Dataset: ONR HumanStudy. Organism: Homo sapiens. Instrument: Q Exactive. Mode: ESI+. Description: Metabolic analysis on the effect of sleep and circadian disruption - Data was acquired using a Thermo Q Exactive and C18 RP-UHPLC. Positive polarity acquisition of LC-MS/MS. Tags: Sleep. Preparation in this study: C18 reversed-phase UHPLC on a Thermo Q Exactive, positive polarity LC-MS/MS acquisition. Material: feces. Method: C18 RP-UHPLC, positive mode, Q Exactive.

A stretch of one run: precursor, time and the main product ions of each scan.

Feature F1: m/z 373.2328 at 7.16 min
m/z;norm. int.
90.9765;100
327.2261;94
328.2292;25
373.2356;25
327.1916;7

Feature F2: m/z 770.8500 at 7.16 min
m/z;norm. int.
226.9513;100
90.9765;78
158.9639;70
294.9389;17
362.9326;10
227.9584;4

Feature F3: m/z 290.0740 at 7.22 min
m/z;norm. int.
267.0590;100
269.0602;36
265.0459;30
125.9979;13
166.9720;10
268.0642;9
139.9243;8
163.0188;8
222.0031;7
85.0653;7
65.9447;6
69.0887;5

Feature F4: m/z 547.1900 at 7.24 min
m/z;norm. int.
343.2212;100
107.9678;48
90.9774;40
345.2066;16
344.2281;10
163.9331;10
447.5453;9
51.9524;6

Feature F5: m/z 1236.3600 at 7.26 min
m/z;norm. int.
91.0573;100
237.0789;71
355.0699;51
299.0604;49
359.0284;34
285.0086;32
167.0555;30
73.0470;28
356.0691;27
238.0799;19
225.0428;18
239.0960;17
360.0277;16
429.0912;15
357.0668;15
300.0604;14
286.0102;14
361.0324;11

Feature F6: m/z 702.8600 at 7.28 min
m/z;norm. int.
226.9513;100
90.9765;93
158.9639;84
294.9380;22
362.9331;8
226.9308;4

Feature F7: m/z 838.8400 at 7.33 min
m/z;norm. int.
226.9515;100
90.9765;74
158.9640;71
362.9325;14
294.9430;13
430.9207;5
398.6846;4

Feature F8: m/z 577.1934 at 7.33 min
m/z;norm. int.
373.2324;100
327.2259;98
90.9764;97
328.2361;27
374.2424;26
158.9652;9
226.9535;8
337.3856;6
128.9078;5
80.9958;5
72.0542;5
56.8899;4

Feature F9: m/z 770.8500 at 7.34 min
m/z;norm. int.
226.9513;100
90.9765;79
158.9638;72
294.9431;12
362.9323;10
226.9310;5

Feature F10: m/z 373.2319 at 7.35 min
m/z;norm. int.
90.9765;100
327.2260;98
328.2295;24
373.2357;23
327.1907;7
158.9656;4

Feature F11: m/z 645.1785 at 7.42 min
m/z;norm. int.
373.2318;100
327.2259;89
90.9765;83
374.2435;23
59.0499;8
605.3491;8
328.2341;7
519.4517;7
158.9650;7
493.2830;6
226.9540;6
181.0032;6
86.9501;5
66.0973;5

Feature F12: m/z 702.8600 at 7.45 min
m/z;norm. int.
90.9766;100
226.9513;100
158.9639;90
294.9379;17
362.9316;9
226.9310;5
